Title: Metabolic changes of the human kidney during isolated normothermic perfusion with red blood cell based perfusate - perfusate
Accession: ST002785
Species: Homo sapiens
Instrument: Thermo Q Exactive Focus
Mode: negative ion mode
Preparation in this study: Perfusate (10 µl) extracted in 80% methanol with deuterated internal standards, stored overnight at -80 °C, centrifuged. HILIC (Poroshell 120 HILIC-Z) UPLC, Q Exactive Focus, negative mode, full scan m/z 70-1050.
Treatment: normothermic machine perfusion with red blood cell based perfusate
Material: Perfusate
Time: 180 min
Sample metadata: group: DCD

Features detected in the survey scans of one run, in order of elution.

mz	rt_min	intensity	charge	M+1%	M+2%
119.001	20.51	3.0e4	-	-	-
232.924	20.51	3.7e4	-	-	-
364.055	20.52	7.8e4	-	-	-
140.986	20.52	5.2e4	-	-	-
95.980	20.53	2.5e5	-	-	-
144.975	20.53	7.4e4	-	-	-
210.931	20.54	1.0e5	-	-	-
153.992	20.57	4.1e4	-	-	-
96.977	20.60	1.5e5	-	-	-
313.931	20.61	5.7e4	-	-	-
125.900	20.62	3.1e4	-	-	-
76.970	20.63	1.2e5	-	-	-
209.934	20.66	3.2e4	-	-	-
96.977	20.67	1.4e5	-	-	-
96.977	20.72	1.5e5	-	-	-
76.970	20.72	1.4e5	-	-	-
137.035	20.73	3.4e4	-	-	-
143.915	20.79	9.7e4	-	-	-
76.970	20.83	1.5e5	-	-	-
96.977	20.83	1.4e5	-	-	-
162.893	20.88	3.6e4	-	-	-
119.000	20.97	3.0e4	-	-	-
370.060	20.98	1.5e5	-	-	-
96.977	20.98	1.5e5	-	-	-
125.900	20.98	3.5e4	-	-	-
96.985	20.99	4.4e4	-	-	-
96.977	21.08	1.5e5	-	-	-
76.970	21.08	1.4e5	-	-	-
577.135	21.10	3.2e4	-	-	-
96.977	21.11	1.3e5	-	-	-
125.900	21.12	3.0e4	-	-	-
96.977	21.14	1.4e5	-	-	-
125.900	21.19	3.2e4	-	-	-
238.870	21.21	3.6e4	-	-	-
76.970	21.22	1.4e5	-	-	-
308.060	21.22	1.1e5	1	9	-
240.871	21.22	4.5e4	-	-	-
125.900	21.26	3.0e4	-	-	-
96.977	21.27	1.5e5	-	-	-
96.977	21.35	1.4e5	-	-	-
96.977	21.38	1.4e5	-	-	-
96.977	21.43	1.5e5	-	-	-
234.872	21.45	2.9e4	-	-	-
468.029	21.53	5.0e4	-	-	-
322.055	21.59	1.6e5	-	-	-
161.072	21.59	3.3e4	-	-	-
237.871	21.60	3.2e4	-	-	-
96.977	21.61	1.3e5	-	-	-
188.965	21.65	3.6e4	-	-	-
96.977	21.69	1.3e5	-	-	-
336.898	21.69	5.8e4	-	-	-
96.977	21.74	1.4e5	-	-	-
96.977	21.76	1.3e5	-	-	-
324.052	21.77	6.1e4	-	-	-
114.934	21.81	1.3e5	-	-	-
96.977	21.83	1.4e5	-	-	-
76.970	21.84	1.3e5	-	-	-
96.977	21.87	1.3e5	-	-	-
96.977	21.91	1.2e5	-	-	-
174.956	21.93	5.2e4	-	-	-
174.955	21.98	4.0e4	-	-	-
96.977	21.99	1.4e5	-	-	-
174.956	22.00	4.4e4	-	-	-
96.977	22.03	1.3e5	-	-	-
137.892	22.04	3.3e4	-	-	-
151.043	22.13	3.0e4	-	-	-
169.834	22.19	7.8e4	-	-	-
167.836	22.19	6.5e4	-	-	-
206.163	22.22	3.0e4	-	-	-
131.010	22.23	2.9e4	-	-	-
205.159	22.25	1.8e5	-	-	-
194.856	22.25	3.8e4	-	-	-
134.973	22.26	9.0e4	-	-	-
171.831	22.30	3.9e4	-	-	-
147.056	22.33	3.0e4	-	-	-
192.078	22.34	3.8e4	-	-	-
248.973	22.34	2.0e5	-	-	-
96.977	22.37	1.1e5	-	-	-
116.010	22.41	5.3e4	-	-	-
150.112	22.41	3.5e4	-	-	-
141.011	22.42	3.2e4	-	-	-
163.008	22.45	3.1e4	-	-	-
101.061	22.46	1.1e5	-	-	-
269.248	22.46	6.1e4	-	-	-
123.989	22.47	6.9e4	-	-	-
371.055	22.47	3.2e4	-	-	-
198.954	22.48	6.8e4	-	-	-
123.022	22.48	3.3e4	-	-	-
270.088	22.48	5.9e4	-	-	-
96.977	22.51	1.1e5	-	-	-
275.935	22.51	3.7e4	-	-	-
316.890	22.52	5.9e4	-	-	-
293.176	22.52	3.2e4	-	-	-
194.093	22.56	4.2e4	-	-	-
141.011	22.57	3.6e4	-	-	-
279.233	22.57	3.0e4	-	-	-
96.977	22.58	1.1e5	-	-	-
136.863	22.58	2.9e4	-	-	-
325.184	22.59	7.7e4	-	-	-
118.927	22.60	8.4e4	-	-	-
281.248	22.62	1.6e5	1	20	-
339.199	22.62	5.1e4	-	-	-
164.091	22.63	4.5e4	-	-	-
257.939	22.63	3.5e4	-	-	-
339.927	22.63	3.4e4	-	-	-
160.061	22.63	3.2e4	-	-	-
311.168	22.63	7.8e4	-	-	-
150.075	22.63	3.7e4	-	-	-
135.895	22.64	1.3e5	-	-	-
96.977	22.64	1.1e5	-	-	-
214.859	22.64	4.7e4	-	-	-
98.967	22.66	8.3e4	-	-	-
81.046	22.69	1.0e5	1	9	-
217.854	22.70	9.8e4	-	-	-
119.061	22.70	6.7e4	-	-	-
201.122	22.70	6.2e4	-	-	-
227.201	22.71	1.9e5	-	-	-
394.867	22.71	3.5e4	-	-	-
83.033	22.71	1.1e5	-	-	-
294.831	22.71	3.4e4	-	-	-
134.080	22.71	3.1e4	-	-	-
175.124	22.72	5.8e4	-	-	-
319.152	22.72	4.1e4	-	-	-
187.107	22.74	1.9e5	-	-	-
96.977	22.74	1.2e5	-	-	-
258.921	22.74	4.2e4	-	-	-
161.108	22.75	8.6e4	-	-	-
404.014	22.75	6.8e4	-	-	-
178.963	22.75	3.5e4	-	-	-
228.205	22.75	3.2e4	-	-	-
215.138	22.75	3.5e4	-	-	-
160.954	22.77	7.6e4	-	-	-
158.956	22.77	7.3e4	-	-	-
132.900	22.77	6.8e4	-	-	-
118.005	22.77	3.9e4	-	-	-
349.074	22.78	1.8e5	-	-	-
235.120	22.78	5.1e4	-	-	-
159.075	22.78	6.3e4	-	-	-
333.131	22.79	2.9e4	-	-	-
146.025	22.80	5.4e4	-	-	-
214.047	22.80	4.0e4	-	-	-
131.061	22.81	4.2e4	-	-	-
96.977	22.82	1.0e5	-	-	-
123.022	22.83	2.9e4	-	-	-
134.865	22.86	6.9e4	-	-	-
96.977	22.89	1.2e5	-	-	-
145.077	22.90	1.1e5	-	-	-
183.097	22.90	6.9e4	-	-	-
101.981	22.90	3.4e4	-	-	-
206.942	22.91	2.4e5	-	-	-
151.051	22.91	1.6e5	1	9	-
176.983	22.91	8.8e4	-	-	-
257.239	22.91	4.1e4	-	-	-
129.092	22.91	6.8e4	-	-	-
161.913	22.92	1.3e5	-	-	-
276.931	22.92	1.2e5	-	-	-
189.140	22.92	8.5e4	1	17	-
160.935	22.92	4.9e4	-	-	-
87.045	22.93	8.4e4	-	-	-
214.135	22.94	2.6e5	-	-	-
96.977	22.94	1.1e5	-	-	-
96.986	22.94	7.6e4	-	-	-
141.923	22.94	5.4e4	-	-	-
180.078	22.94	5.0e4	-	-	-
132.868	22.95	1.4e5	-	-	-
126.905	22.95	3.5e4	-	-	-
146.966	22.95	2.7e5	-	-	-
221.104	22.95	1.7e5	-	-	-
111.020	22.95	1.0e5	-	-	-
123.056	22.96	2.2e5	-	-	-
210.088	22.96	1.3e5	-	-	-
241.217	22.96	1.2e5	-	-	-
135.093	22.96	9.6e4	-	-	-
137.072	22.96	5.0e4	-	-	-
298.913	22.96	3.6e4	-	-	-
141.067	22.96	2.9e4	-	-	-
85.999	22.97	1.0e5	-	-	-
172.088	22.97	9.2e4	-	-	-
357.937	22.97	4.7e4	-	-	-
84.009	22.97	1.1e5	-	-	-
209.129	22.97	4.0e4	-	-	-
245.895	22.97	3.6e4	-	-	-
196.853	22.99	3.6e4	-	-	-
158.939	23.00	1.1e5	-	-	-
214.071	23.01	2.1e5	-	-	-
253.217	23.01	1.1e5	-	-	-
96.977	23.01	1.0e5	-	-	-
243.899	23.01	8.7e4	-	-	-
232.924	23.02	3.9e4	-	-	-
96.977	23.11	3.5e4	-	-	-
322.055	23.36	1.4e5	-	-	-
324.052	23.36	5.4e4	-	-	-
232.924	23.40	1.3e5	-	-	-
243.899	23.40	7.5e4	-	-	-
154.947	23.40	6.1e4	-	-	-
232.979	23.40	4.7e4	-	-	-
133.066	23.42	1.2e5	1	9	-
357.937	23.43	4.1e4	-	-	-
124.984	23.43	3.2e4	-	-	-
114.936	23.43	3.1e4	-	-	-
83.025	23.45	7.7e4	-	-	-
316.779	23.45	7.2e4	1	36	13
234.820	23.45	3.5e4	-	-	-
316.890	23.46	5.5e4	1	25	-
106.041	23.46	3.8e4	-	-	-
217.854	23.47	2.7e5	-	-	-
115.921	23.47	4.7e4	-	-	-
201.906	23.48	9.3e4	-	-	-
219.175	23.48	2.0e5	1	16	-
118.927	23.48	1.6e5	-	-	-
394.867	23.48	5.1e4	1	30	-
118.932	23.48	4.8e4	-	-	-
404.014	23.49	1.9e5	1	23	10
187.051	23.49	8.5e4	1	11	-
294.831	23.50	2.5e5	1	25	-
218.852	23.50	7.2e4	-	-	-
143.915	23.50	3.6e4	-	-	-
114.934	23.50	2.7e5	-	-	-
135.895	23.50	2.4e5	-	-	-
158.072	23.50	2.1e5	1	8	-
195.906	23.50	1.9e5	1	6	-
163.087	23.50	1.8e5	1	10	-
149.072	23.50	1.7e5	1	7	-
200.119	23.50	1.5e5	1	15	-
109.041	23.50	1.5e5	-	-	-
95.980	23.50	1.3e5	-	-	-
138.013	23.50	1.3e5	-	-	-
214.859	23.50	1.3e5	-	-	-
85.999	23.50	1.2e5	-	-	-
132.900	23.50	1.2e5	-	-	-
123.056	23.50	1.2e5	-	-	-
76.970	23.50	1.1e5	-	-	-
96.970	23.50	1.1e5	-	-	-
160.935	23.50	1.0e5	-	-	-
158.939	23.50	1.0e5	-	-	-
272.883	23.50	9.6e4	-	-	-
81.046	23.50	8.8e4	1	6	-
206.942	23.50	8.3e4	-	-	-
214.135	23.50	8.0e4	-	-	-
96.977	23.50	7.8e4	-	-	-
152.035	23.50	7.7e4	-	-	-
99.006	23.50	7.4e4	-	-	-
221.104	23.50	6.8e4	1	12	-
151.051	23.50	6.7e4	-	-	-
162.913	23.50	5.8e4	1	13	-
83.033	23.50	5.7e4	-	-	-
210.088	23.50	5.7e4	-	-	-
123.902	23.50	5.4e4	-	-	-
137.892	23.50	5.3e4	-	-	-
84.009	23.50	5.1e4	-	-	-
192.911	23.50	5.0e4	-	-	-
196.903	23.50	4.7e4	-	-	-
156.921	23.50	4.3e4	-	-	-
101.981	23.50	4.1e4	-	-	-
145.077	23.50	4.0e4	-	-	-
189.140	23.50	3.9e4	-	-	-
159.939	23.50	3.7e4	-	-	-
111.020	23.50	3.5e4	-	-	-
98.967	23.50	3.5e4	-	-	-
123.989	23.50	3.4e4	-	-	-
167.057	23.50	3.4e4	-	-	-
167.983	23.50	3.3e4	-	-	-
141.923	23.50	3.2e4	-	-	-
172.088	23.50	3.2e4	-	-	-
101.024	23.50	3.0e4	-	-	-
161.108	23.50	3.0e4	-	-	-
305.082	23.51	2.4e5	1	14	8
151.040	23.51	2.4e5	1	7	-
137.024	23.51	1.6e5	-	-	-
229.050	23.51	1.5e5	1	13	-
197.061	23.51	8.5e4	-	-	-
149.061	23.51	4.9e4	-	-	-
86.025	23.51	4.8e4	-	-	-
397.108	23.51	4.8e4	-	-	-
289.087	23.51	4.5e4	-	-	-
227.071	23.51	4.2e4	-	-	-
243.066	23.51	3.7e4	-	-	-
381.113	23.51	3.4e4	-	-	-
150.056	23.51	3.4e4	-	-	-
163.040	23.51	3.2e4	-	-	-
165.055	23.51	3.0e4	-	-	-
232.924	23.52	3.0e4	-	-	-
186.103	23.56	3.0e4	-	-	-
172.958	23.57	6.0e4	-	-	-
166.054	23.65	3.3e4	-	-	-
286.078	23.66	1.2e5	1	7	2
283.264	23.78	8.2e4	-	-	-
82.030	23.83	3.4e4	-	-	-
155.002	23.84	2.5e5	-	-	-
94.980	23.84	8.0e4	-	-	-
141.017	23.84	3.6e4	-	-	-
82.030	23.91	3.2e4	-	-	-
133.066	23.92	7.5e4	-	-	-
255.233	23.93	1.4e5	-	-	-
161.913	23.93	6.0e4	-	-	-
213.078	23.93	4.7e4	-	-	-
349.074	23.97	1.0e5	1	10	7
346.099	23.97	9.7e4	-	-	-
146.966	24.06	1.3e5	-	-	-
247.892	24.06	3.1e4	-	-	-
119.035	24.14	7.2e4	1	5	6
73.029	24.14	3.5e4	-	-	-
245.894	24.16	2.1e5	-	-	-
244.897	24.16	1.4e5	1	5	-
155.002	24.31	9.8e4	-	-	-
116.928	24.33	3.4e4	-	-	-
133.066	24.42	5.9e4	-	-	-
245.895	24.43	1.8e5	1	3	13
155.002	24.43	1.5e5	1	2	3
244.897	24.43	9.9e4	1	6	6
245.895	24.54	1.2e5	1	4	13
212.075	24.54	1.0e5	-	-	-
244.897	24.54	6.0e4	1	8	8
255.233	24.54	3.5e4	1	15	-
349.074	24.54	3.4e4	1	12	-
243.899	24.65	2.6e5	-	-	-
245.895	24.65	9.8e4	-	-	-
212.075	24.65	7.8e4	-	-	-
244.897	24.65	4.8e4	1	5	6
